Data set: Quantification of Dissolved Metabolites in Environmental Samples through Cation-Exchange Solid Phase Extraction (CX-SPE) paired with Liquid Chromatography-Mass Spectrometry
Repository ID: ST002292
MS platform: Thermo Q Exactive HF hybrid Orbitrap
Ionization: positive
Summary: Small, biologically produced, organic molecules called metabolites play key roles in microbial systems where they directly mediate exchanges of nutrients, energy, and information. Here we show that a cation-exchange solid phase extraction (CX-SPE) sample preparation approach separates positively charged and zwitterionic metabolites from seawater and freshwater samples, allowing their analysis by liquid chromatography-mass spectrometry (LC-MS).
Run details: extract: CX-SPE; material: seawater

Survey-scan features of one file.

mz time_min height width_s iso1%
214.089 0.06 3.0e8 6 11
158.027 0.06 4.0e7 6 6
141.000 0.06 1.1e7 6 7
77.039 0.06 5.5e6 6 8
61.029 0.06 2.2e6 4 -
95.050 0.06 1.6e6 6 9
91.055 0.06 1.1e6 5 -
223.063 0.06 1.1e6 5 -
73.065 0.06 1.0e6 4 -
109.029 0.06 5.6e5 4 -
71.050 0.06 4.9e5 5 -
83.086 0.06 4.1e5 4 -
75.045 0.06 3.4e5 5 -
107.049 0.06 3.2e5 6 -
297.083 0.06 3.0e5 5 -
149.045 0.06 2.6e5 5 -
257.247 0.06 2.4e5 4 -
245.072 0.06 2.2e5 5 -
214.907 0.06 2.1e5 4 -
69.071 0.06 2.1e5 4 -
73.029 0.06 2.1e5 5 -
159.026 0.06 2.0e5 4 -
81.034 0.06 2.0e5 5 -
105.070 0.06 1.9e5 7 -
125.024 0.06 1.7e5 4 -
85.029 0.06 1.6e5 4 -
121.064 0.06 1.5e5 5 -
97.065 0.06 1.5e5 4 -
119.086 0.06 1.5e5 8 -
107.086 0.06 1.2e5 5 -
85.064 0.06 1.2e5 5 -
90.092 0.07 7.1e7 4 -
74.097 0.07 5.1e7 4 -
88.076 0.07 1.7e7 4 -
72.081 0.07 1.1e7 4 -
60.045 0.07 7.1e6 3 5
231.116 0.07 3.7e6 5 15
102.092 0.07 3.2e6 4 4
228.069 0.07 3.2e6 4 -
83.061 0.07 3.2e6 4 -
114.092 0.07 2.6e6 4 -
70.066 0.07 2.4e6 4 -
100.113 0.07 2.1e6 7 -
100.076 0.07 2.1e6 4 -
86.061 0.07 1.9e6 4 -
87.056 0.07 1.8e6 6 -
210.058 0.07 1.5e6 4 -
118.087 0.07 1.5e6 5 -
230.085 0.07 1.4e6 4 -
110.072 0.07 1.2e6 3 -
89.035 0.07 1.1e6 5 -
104.071 0.07 1.1e6 5 -
61.040 0.07 1.1e6 4 -
75.056 0.07 9.6e5 4 -
102.055 0.07 8.7e5 4 -
170.027 0.07 8.1e5 4 -
144.138 0.07 6.4e5 6 -
73.040 0.07 6.3e5 10 -
98.060 0.07 5.1e5 3 -
94.066 0.07 4.9e5 4 -
115.050 0.07 4.1e5 5 -
97.029 0.07 4.1e5 5 -
116.071 0.07 3.9e5 5 -
163.098 0.07 3.6e5 4 -
80.050 0.07 3.3e5 6 -
128.107 0.07 3.3e5 4 -
108.045 0.07 2.8e5 4 -
101.035 0.07 2.8e5 4 -
226.053 0.07 2.6e5 4 -
84.081 0.07 2.3e5 5 -
113.046 0.07 2.3e5 6 -
136.022 0.07 2.2e5 22 -
113.098 0.07 2.2e5 6 -
128.071 0.07 2.1e5 5 -
279.157 0.07 1.7e5 6 -
124.039 0.07 1.6e5 6 -
122.060 0.07 1.4e5 6 -
113.060 0.07 1.3e5 5 -
135.067 0.07 1.2e5 6 -
126.066 0.09 6.1e6 3 -
212.074 0.09 3.0e6 5 9
99.056 0.09 1.4e6 4 -
125.082 0.09 1.3e6 3 -
105.045 0.09 1.2e6 5 -
219.047 0.09 1.1e6 5 15
112.051 0.09 9.7e5 3 -
101.097 0.09 8.8e5 4 -
391.284 0.09 6.4e5 6 23
100.040 0.09 6.4e5 4 -
96.056 0.09 5.8e5 5 -
111.067 0.09 3.7e5 4 -
69.045 0.09 3.7e5 5 -
97.040 0.09 3.1e5 5 -
101.060 0.09 2.9e5 4 -
71.061 0.09 2.7e5 4 -
186.022 0.09 2.3e5 4 -
208.043 0.09 2.3e5 4 -
159.011 0.09 2.2e5 4 -
213.277 0.09 2.2e5 4 -
76.040 0.09 1.9e5 4 -
109.101 0.09 1.2e5 4 -
129.091 0.09 1.1e5 4 -
184.043 0.09 1.0e5 4 -
84.056 0.11 4.2e7 3 -
85.040 0.11 2.4e7 3 -
124.087 0.11 1.9e7 3 6
81.045 0.11 5.3e6 4 -
120.056 0.11 3.5e6 4 -
68.050 0.11 2.5e6 3 -
66.035 0.11 1.8e6 4 -
112.063 0.11 1.3e6 4 -
149.082 0.11 1.2e6 4 -
111.080 0.11 3.3e5 6 -
73.077 0.12 2.0e6 6 -
117.114 0.12 7.6e5 6 -
139.988 0.12 5.2e5 5 -
153.090 0.12 2.1e5 7 -
296.046 0.14 3.0e6 13 4
270.148 0.14 1.7e6 62 10
338.342 0.14 9.9e5 11 24
428.276 0.14 9.1e5 11 24
382.130 0.14 6.4e5 12 7
177.055 0.14 4.0e5 15 11
341.104 0.14 4.0e5 11 -
223.097 0.14 2.8e5 12 -
285.181 0.14 1.8e5 12 -
339.264 0.14 1.7e5 5 -
396.395 0.14 1.4e5 7 31
460.270 0.14 1.3e5 9 23
268.154 0.14 1.2e5 4 -
380.174 0.14 1.1e5 7 -
336.148 0.14 9.6e4 6 -
149.023 0.15 1.3e6 16 9
257.153 0.15 4.0e5 13 -
194.085 0.15 3.6e5 12 -
269.035 0.15 3.1e5 10 -
256.133 0.15 1.7e5 5 -
93.022 0.17 1.4e6 25 3
309.041 0.18 3.9e6 79 -
354.099 0.18 8.2e5 51 -
441.271 0.24 2.4e5 82 -
310.045 0.24 1.5e5 66 -
213.094 0.24 1.2e5 23 -
89.108 0.25 1.3e5 59 -
128.954 0.32 2.5e5 15 -
212.033 0.43 1.4e5 85 -
111.092 0.49 2.2e5 11 -
128.954 0.52 2.3e5 14 -
130.159 0.55 2.5e5 404 -
62.982 0.57 1.6e5 113 -
105.045 0.58 1.3e5 26 -
413.988 0.91 8.9e4 77 -
213.094 0.93 1.3e5 57 -
292.036 1.01 9.7e4 108 -
367.094 1.02 9.4e6 81 6
445.165 1.02 4.9e5 103 -
340.083 1.02 2.1e5 81 -
429.016 1.02 1.8e5 77 -
91.030 1.04 3.0e5 184 -
274.274 1.09 1.8e5 450 -
105.045 1.09 1.1e5 6 -
105.045 1.18 1.1e5 10 -
214.099 1.20 2.2e5 82 -
93.041 1.29 1.8e5 202 -
257.152 1.29 1.1e5 26 -
411.989 1.31 1.9e5 79 -
105.045 1.35 1.1e5 10 -
336.196 1.40 1.8e5 9 29
721.507 1.40 1.6e5 10 54
328.100 1.45 1.1e6 8 20
386.153 1.45 1.2e5 8 25
473.265 1.48 5.7e5 11 27
283.133 1.48 2.1e5 8 21
415.212 1.48 1.8e5 18 31
280.133 1.50 9.4e5 8 22
265.122 1.50 2.1e5 8 18
237.128 1.50 2.0e5 8 22
432.238 1.50 2.0e5 17 28
328.191 1.50 1.7e5 8 18
460.270 1.50 1.7e5 12 -
227.103 1.50 1.5e5 8 -
341.218 1.50 1.3e5 7 -
237.091 1.54 3.8e5 7 19
255.102 1.54 2.5e5 7 18
300.069 1.57 6.5e6 7 17
358.122 1.57 4.9e5 7 22
85.077 1.60 3.9e5 4 -
103.087 1.60 1.3e5 4 -
101.060 1.60 1.2e5 10 -
269.154 1.60 1.0e5 13 23
183.078 1.62 2.0e6 8 6
98.985 1.62 9.5e5 8 -
163.075 1.62 1.7e5 11 -
239.128 1.62 1.4e5 9 -
272.143 1.62 1.1e5 17 -
241.131 1.62 1.0e5 9 -
155.047 1.64 2.5e5 8 -
140.011 1.64 2.1e5 8 -
127.016 1.64 1.2e5 6 -
158.154 1.64 1.1e5 11 -
